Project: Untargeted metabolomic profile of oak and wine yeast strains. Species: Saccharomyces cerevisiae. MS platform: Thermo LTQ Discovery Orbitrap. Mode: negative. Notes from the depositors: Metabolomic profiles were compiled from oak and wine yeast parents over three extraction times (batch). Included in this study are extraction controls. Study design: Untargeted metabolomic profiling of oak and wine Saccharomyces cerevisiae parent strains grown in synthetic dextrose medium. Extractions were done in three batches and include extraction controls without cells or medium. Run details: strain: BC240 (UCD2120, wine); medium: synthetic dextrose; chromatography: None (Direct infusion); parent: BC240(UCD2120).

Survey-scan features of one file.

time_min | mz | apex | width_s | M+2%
0.15 | 164.072 | 4.0e4 | 7 | -
0.15 | 134.916 | 3.2e4 | 3 | -
0.15 | 308.073 | 2.6e4 | 6 | -
0.15 | 339.201 | 1.3e5 | 6 | -
0.15 | 227.202 | 1.2e5 | 3 | -
0.15 | 299.260 | 1.2e5 | 7 | -
0.15 | 130.088 | 1.1e5 | 8 | -
0.15 | 272.089 | 1.1e5 | 8 | -
0.15 | 143.036 | 1.1e5 | 11 | -
0.15 | 314.980 | 9.2e4 | 6 | -
0.15 | 276.112 | 7.9e4 | 7 | -
0.15 | 171.007 | 7.4e4 | 7 | -
0.15 | 228.100 | 4.8e4 | 4 | -
0.15 | 115.004 | 4.5e4 | 7 | -
0.15 | 122.025 | 4.0e4 | 5 | -
0.15 | 452.901 | 3.6e4 | 6 | -
0.15 | 173.010 | 3.3e4 | 6 | -
0.15 | 394.947 | 3.2e4 | 4 | -
0.15 | 177.035 | 2.6e4 | 5 | -
0.16 | 306.077 | 5.1e5 | 8 | -
0.16 | 277.034 | 4.5e5 | 8 | -
0.16 | 279.090 | 1.2e5 | 9 | -
0.16 | 326.110 | 1.2e5 | 6 | -
0.16 | 168.991 | 1.1e5 | 8 | -
0.16 | 114.057 | 7.4e4 | 7 | -
0.16 | 272.066 | 6.5e4 | 6 | -
0.16 | 206.937 | 6.4e4 | 7 | -
0.16 | 280.995 | 5.4e4 | 8 | -
0.16 | 126.906 | 5.3e4 | 5 | -
0.16 | 129.020 | 5.2e4 | 9 | -
0.16 | 224.948 | 5.2e4 | 6 | -
0.16 | 201.089 | 5.2e4 | 7 | -
0.16 | 269.213 | 4.0e4 | 3 | -
0.17 | 146.046 | 2.2e6 | 9 | -
0.17 | 131.083 | 9.7e5 | 12 | -
0.17 | 174.089 | 8.9e5 | 10 | -
0.17 | 132.031 | 4.8e5 | 5 | -
0.17 | 101.025 | 4.7e5 | 9 | -
0.17 | 128.036 | 4.2e5 | 9 | -
0.17 | 89.025 | 3.3e5 | 10 | -
0.17 | 270.840 | 2.9e5 | 7 | -
0.17 | 118.052 | 1.9e5 | 9 | -
0.17 | 450.903 | 1.8e5 | 7 | -
0.17 | 125.025 | 1.5e5 | 7 | -
0.17 | 88.041 | 1.4e5 | 6 | -
0.17 | 359.120 | 1.3e5 | 8 | -
0.17 | 143.047 | 1.2e5 | 8 | -
0.17 | 406.764 | 1.2e5 | 5 | -
0.17 | 180.932 | 1.1e5 | 8 | -
0.17 | 116.072 | 1.1e5 | 8 | -
0.17 | 281.970 | 8.3e4 | 5 | -
0.17 | 270.849 | 6.0e4 | 8 | -
0.17 | 187.025 | 5.6e4 | 8 | -
0.17 | 205.036 | 5.2e4 | 7 | -
0.17 | 488.859 | 5.2e4 | 6 | -
0.17 | 154.999 | 4.3e4 | 7 | -
0.17 | 428.745 | 4.3e4 | 10 | -
0.17 | 111.021 | 3.6e4 | 7 | -
0.17 | 783.274 | 3.5e4 | 6 | -
0.17 | 134.048 | 2.8e4 | 3 | -
0.17 | 74.025 | 2.5e4 | 7 | -
0.18 | 145.062 | 1.9e6 | 10 | -
0.18 | 113.025 | 6.1e5 | 8 | -
0.18 | 102.057 | 5.7e5 | 9 | -
0.18 | 71.014 | 2.8e5 | 9 | -
0.18 | 87.009 | 2.0e5 | 8 | -
0.18 | 85.030 | 1.8e5 | 8 | -
0.18 | 354.152 | 1.7e5 | 6 | -
0.18 | 59.014 | 1.5e5 | 8 | -
0.18 | 188.057 | 1.1e5 | 9 | -
0.18 | 180.922 | 1.0e5 | 14 | -
0.18 | 205.053 | 9.9e4 | 4 | -
0.18 | 115.041 | 9.3e4 | 10 | -
0.18 | 554.160 | 7.3e4 | 4 | -
0.18 | 335.080 | 6.5e4 | 4 | -
0.18 | 174.948 | 5.7e4 | 8 | -
0.18 | 173.094 | 5.3e4 | 11 | -
0.18 | 302.968 | 5.2e4 | 11 | -
0.18 | 215.104 | 4.6e4 | 8 | -
0.18 | 144.067 | 4.5e4 | 5 | -
0.18 | 83.014 | 3.5e4 | 8 | -
0.18 | 213.125 | 3.4e4 | 9 | -
0.18 | 171.078 | 3.3e4 | 8 | -
0.19 | 247.064 | 5.5e5 | 4 | -
0.19 | 187.042 | 2.5e5 | 5 | -
0.19 | 127.052 | 1.8e5 | 9 | -
0.19 | 277.074 | 1.4e5 | 4 | -
0.19 | 246.067 | 1.4e5 | 5 | -
0.19 | 321.064 | 1.3e5 | 4 | -
0.19 | 157.032 | 1.2e5 | 5 | -
0.19 | 280.986 | 1.2e5 | 8 | -
0.19 | 184.002 | 1.1e5 | 7 | -
0.19 | 319.926 | 1.1e5 | 7 | -
0.19 | 390.790 | 1.1e5 | 10 | -
0.19 | 306.088 | 9.8e4 | 5 | -
0.19 | 369.120 | 7.7e4 | 4 | -
0.19 | 186.046 | 7.1e4 | 4 | -
0.19 | 95.014 | 7.0e4 | 8 | -
0.19 | 127.021 | 6.5e4 | 5 | -
0.19 | 217.053 | 6.1e4 | 5 | -
0.19 | 156.036 | 4.3e4 | 2 | -
0.19 | 85.011 | 4.0e4 | 9 | -
0.19 | 99.046 | 3.9e4 | 6 | -
0.19 | 444.719 | 3.8e4 | 5 | -
0.19 | 272.839 | 3.4e4 | 5 | -
0.19 | 367.106 | 4.6e6 | 6 | 2
0.19 | 366.110 | 9.5e5 | 6 | -
0.19 | 307.085 | 3.9e5 | 5 | -
0.19 | 302.839 | 1.6e5 | 7 | -
0.19 | 555.155 | 1.4e5 | 3 | -
0.19 | 344.033 | 1.3e5 | 9 | -
0.19 | 308.796 | 1.2e5 | 9 | -
0.19 | 217.030 | 1.0e5 | 8 | -
0.19 | 376.945 | 7.9e4 | 11 | -
0.19 | 363.111 | 5.4e4 | 9 | -
0.19 | 175.092 | 5.3e4 | 9 | -
0.19 | 318.942 | 5.2e4 | 5 | -
0.19 | 485.776 | 4.4e4 | 8 | -
0.19 | 375.092 | 4.4e4 | 5 | -
0.19 | 169.032 | 4.2e4 | 5 | -
0.19 | 374.095 | 4.0e4 | 2 | -
0.19 | 304.838 | 4.0e4 | 5 | -
0.20 | 179.057 | 6.0e5 | 9 | -
0.20 | 325.126 | 3.5e5 | 6 | -
0.20 | 128.960 | 3.4e5 | 6 | -
0.20 | 215.033 | 3.0e5 | 5 | -
0.20 | 398.941 | 1.7e5 | 7 | -
0.20 | 142.976 | 8.9e4 | 6 | -
0.20 | 310.012 | 8.8e4 | 9 | -
0.20 | 229.024 | 8.4e4 | 6 | -
0.20 | 267.964 | 8.2e4 | 6 | -
0.20 | 195.819 | 6.9e4 | 10 | -
0.20 | 298.115 | 5.5e4 | 5 | -
0.20 | 347.968 | 4.6e4 | 4 | -
0.20 | 258.051 | 4.1e4 | 5 | -
0.20 | 284.099 | 3.9e4 | 5 | -
0.20 | 278.093 | 3.4e4 | 3 | -
0.21 | 104.036 | 9.9e4 | 10 | -
0.22 | 161.046 | 9.5e4 | 12 | -
0.22 | 316.855 | 4.6e4 | 5 | -
0.22 | 341.908 | 4.1e4 | 5 | -
0.22 | 220.876 | 3.3e4 | 5 | -
0.22 | 187.073 | 2.8e4 | 4 | -
0.23 | 218.878 | 2.3e5 | 9 | -
0.23 | 225.062 | 1.7e5 | 8 | -
0.23 | 382.967 | 1.1e5 | 7 | -
0.23 | 154.063 | 8.5e4 | 11 | -
0.23 | 68.996 | 2.5e4 | 6 | -
0.24 | 251.990 | 5.6e4 | 9 | -
0.24 | 196.903 | 3.0e4 | 17 | -
0.24 | 257.066 | 2.7e4 | 3 | -
0.25 | 202.904 | 2.8e5 | 10 | -
0.25 | 168.028 | 5.3e4 | 9 | -
0.25 | 317.161 | 2.9e4 | 5 | -
0.26 | 112.986 | 3.5e5 | 5 | -
0.26 | 254.866 | 1.7e5 | 14 | -
0.26 | 472.885 | 5.0e4 | 9 | -
0.26 | 282.034 | 4.6e4 | 8 | -
0.26 | 254.875 | 4.5e4 | 15 | -
0.26 | 374.816 | 4.2e4 | 4 | -
0.26 | 783.287 | 3.6e4 | 5 | -
0.26 | 280.167 | 2.8e4 | 5 | -
0.26 | 147.068 | 2.7e4 | 5 | -
0.27 | 286.865 | 1.9e5 | 7 | -
0.27 | 283.030 | 1.7e5 | 9 | -
0.27 | 145.099 | 8.8e4 | 15 | -
0.27 | 216.125 | 5.6e4 | 12 | -
0.27 | 316.990 | 2.6e4 | 5 | -
0.28 | 300.881 | 3.7e4 | 8 | -
0.28 | 361.008 | 9.4e4 | 8 | -
0.28 | 309.191 | 5.4e4 | 21 | -
0.28 | 172.995 | 2.4e4 | 6 | -
0.29 | 292.822 | 2.0e5 | 9 | -
0.29 | 164.936 | 5.6e4 | 15 | -
0.29 | 213.050 | 4.8e4 | 15 | -
0.29 | 360.809 | 4.3e4 | 6 | -
0.29 | 284.907 | 4.2e4 | 4 | -
0.29 | 178.951 | 3.1e4 | 5 | -
0.30 | 139.008 | 1.6e5 | 9 | -
0.30 | 80.966 | 4.2e4 | 7 | -
0.30 | 316.930 | 3.3e4 | 6 | -
0.31 | 367.217 | 7.7e4 | 10 | -
0.31 | 241.092 | 4.2e4 | 13 | -
0.31 | 483.301 | 3.6e4 | 8 | -
0.31 | 290.871 | 3.2e4 | 6 | -
0.32 | 276.848 | 1.9e5 | 9 | -
0.32 | 270.891 | 1.3e5 | 7 | -
0.32 | 338.209 | 4.3e4 | 16 | -
0.32 | 680.307 | 3.3e4 | 3 | -
0.32 | 316.868 | 2.7e4 | 3 | -
0.32 | 173.105 | 1.4e5 | 14 | -
0.34 | 293.055 | 3.1e4 | 4 | -
0.35 | 344.835 | 3.8e4 | 5 | -
0.35 | 411.242 | 3.6e4 | 6 | -
0.36 | 195.816 | 4.2e4 | 4 | -
0.37 | 197.044 | 2.6e4 | 5 | -
0.37 | 321.556 | 2.5e4 | 3 | -
0.38 | 186.930 | 3.0e5 | 13 | -
0.38 | 254.917 | 1.7e5 | 12 | -
0.38 | 260.874 | 1.5e5 | 10 | -
0.38 | 274.897 | 8.1e4 | 3 | -
0.38 | 334.864 | 7.5e4 | 9 | -
0.38 | 328.861 | 5.4e4 | 5 | -
0.38 | 198.955 | 4.3e4 | 8 | -
0.38 | 420.243 | 4.0e4 | 10 | -
0.38 | 213.086 | 3.8e4 | 8 | -
0.39 | 164.948 | 1.3e5 | 11 | -
0.39 | 178.964 | 4.5e4 | 12 | -
0.39 | 200.946 | 4.0e4 | 5 | -
0.39 | 356.891 | 3.4e4 | 4 | -
0.40 | 172.099 | 2.7e4 | 3 | -
0.41 | 199.070 | 7.1e4 | 14 | -
0.41 | 360.970 | 3.3e4 | 3 | -
0.41 | 485.771 | 5.0e4 | 4 | -
0.41 | 268.933 | 3.4e4 | 10 | -
0.41 | 371.869 | 3.2e4 | 4 | -
0.41 | 399.834 | 3.1e4 | 3 | -
0.43 | 257.925 | 3.6e4 | 5 | -
0.46 | 256.237 | 4.5e4 | 6 | -
0.46 | 300.969 | 3.1e4 | 3 | -
0.46 | 222.977 | 3.1e4 | 7 | -
0.48 | 783.286 | 4.2e4 | 11 | -
0.49 | 317.161 | 3.9e4 | 11 | -
0.50 | 197.047 | 2.7e4 | 6 | -
0.50 | 356.898 | 2.5e4 | 4 | -
0.50 | 699.525 | 3.3e4 | 5 | -
0.50 | 66.085 | 2.4e4 | 14 | -
0.54 | 300.900 | 2.9e4 | 8 | -
0.54 | 316.965 | 2.7e4 | 3 | -
0.54 | 299.259 | 2.8e4 | 4 | -
0.55 | 262.977 | 3.6e4 | 3 | -
0.55 | 400.871 | 3.0e4 | 5 | -
0.56 | 248.961 | 2.7e4 | 3 | -
0.57 | 68.996 | 4.4e4 | 16 | -
0.57 | 215.914 | 2.9e4 | 8 | -
0.58 | 227.202 | 6.9e4 | 2 | -
0.58 | 198.955 | 4.0e4 | 7 | -
0.58 | 128.960 | 3.4e4 | 2 | -
0.59 | 411.243 | 3.0e4 | 5 | -
0.62 | 316.871 | 3.9e4 | 5 | -
0.63 | 195.829 | 4.5e4 | 2 | -
0.63 | 128.960 | 2.4e4 | 2 | -
0.64 | 485.772 | 4.5e4 | 2 | -
0.64 | 94.981 | 3.5e4 | 5 | -
0.65 | 699.509 | 4.0e4 | 3 | -
0.65 | 248.961 | 3.4e4 | 3 | -
0.66 | 325.184 | 3.6e4 | 2 | -
0.67 | 162.956 | 3.0e4 | 4 | -
0.67 | 262.977 | 4.5e4 | 3 | -
0.69 | 485.765 | 5.8e4 | 2 | -
0.70 | 399.817 | 3.2e4 | 3 | -
0.72 | 448.274 | 3.0e4 | 5 | -
